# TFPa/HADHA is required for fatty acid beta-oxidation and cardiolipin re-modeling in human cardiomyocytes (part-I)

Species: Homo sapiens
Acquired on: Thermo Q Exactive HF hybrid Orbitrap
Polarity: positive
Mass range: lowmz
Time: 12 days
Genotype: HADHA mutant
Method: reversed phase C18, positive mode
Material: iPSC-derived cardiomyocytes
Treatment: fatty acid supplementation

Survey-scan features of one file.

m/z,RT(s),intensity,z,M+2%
355.3064,62,2.0e5,-,-
383.3630,62,1.8e6,1,-
340.2957,62,1.0e6,1,-
279.2317,62,6.5e5,1,-
397.3787,62,6.0e5,1,-
369.3474,62,2.8e5,-,-
334.2140,62,1.8e5,-,-
347.2903,63,2.2e5,-,-
306.2790,64,3.2e5,1,-
318.3002,64,5.1e5,1,-
313.1432,65,6.7e5,1,-
358.2011,65,6.3e5,1,-
125.9862,65,2.3e5,-,-
335.1254,65,2.1e5,-,-
248.1984,65,2.4e5,-,-
214.0800,66,7.7e5,-,-
214.1016,66,6.3e5,-,-
214.1053,66,2.8e5,-,-
146.0633,66,2.1e5,-,-
448.3420,66,1.9e5,1,-
318.2403,67,2.1e6,1,-
383.3630,67,7.8e5,1,-
340.2957,67,5.4e5,-,-
307.2168,67,4.2e5,1,-
371.2489,67,3.5e5,1,-
184.0995,67,6.4e5,-,-
258.2792,67,5.3e5,1,-
397.3789,67,2.9e5,-,-
279.2317,67,2.8e5,-,-
185.1075,67,2.7e5,-,-
316.3210,67,2.1e5,-,-
214.0699,67,1.9e5,-,-
466.2926,68,8.2e5,1,-
214.1018,68,5.8e5,-,-
345.3475,68,2.7e5,-,-
472.3419,68,1.9e5,-,-
198.1766,68,2.1e5,-,-
284.2946,69,1.5e6,1,-
464.3058,69,1.1e6,1,-
466.3525,69,4.5e5,1,-
347.2116,70,9.0e5,1,-
163.1328,70,2.4e6,-,-
214.0739,70,2.3e5,-,-
386.3262,71,7.4e5,1,-
320.2558,72,9.5e5,1,-
345.3475,72,4.4e5,1,-
530.2874,72,4.2e5,1,-
247.2266,72,1.7e6,1,-
264.2532,72,8.2e5,-,-
292.2844,72,5.1e5,1,-
269.2085,72,3.3e5,-,-
416.3520,72,2.9e5,1,-
340.1842,72,2.4e5,-,-
361.3057,72,1.9e5,-,-
296.2583,73,1.7e6,1,-
341.3161,73,8.4e5,1,-
492.3679,73,3.9e5,1,-
510.2565,73,8.2e5,1,3
156.1131,73,7.4e5,-,-
340.2304,73,2.3e5,-,-
568.2149,73,2.0e5,-,-
496.3395,74,2.1e6,1,5
488.2745,74,1.6e6,1,4
325.2202,75,5.4e5,-,-
214.1017,75,4.8e5,-,-
156.1131,75,7.5e5,-,-
385.3786,76,9.6e5,1,-
214.0990,76,3.5e5,-,-
172.1331,76,3.0e5,1,-
399.3943,76,3.0e5,1,-
371.3630,76,2.1e5,-,-
474.3576,78,6.8e5,1,-
342.3113,78,8.6e5,1,-
263.2367,78,3.6e5,1,-
357.3218,78,1.9e5,1,-
412.3419,79,4.3e5,1,-
156.1382,79,3.5e5,-,-
327.1523,79,3.3e5,-,-
398.3263,79,1.9e6,-,-
302.3051,80,1.7e6,1,-
324.2873,80,3.3e5,-,-
146.0633,80,2.0e5,-,-
463.2966,80,2.0e5,-,-
449.2814,80,1.9e5,-,-
434.2580,80,1.9e5,-,-
468.3684,80,6.6e5,1,-
163.1327,81,2.5e6,-,-
518.3216,81,7.7e5,1,-
522.3552,83,1.2e6,1,-
200.1644,83,2.0e5,-,-
214.0738,83,2.6e5,-,-
454.2924,83,2.2e5,-,-
330.3365,84,4.7e5,1,100
328.3208,84,1.9e5,-,-
163.1327,85,2.4e6,-,-
214.1017,85,5.1e5,-,-
474.3576,87,1.5e6,1,5
422.3243,87,2.3e5,-,-
286.3102,87,1.8e5,-,-
424.3419,88,2.4e6,1,4
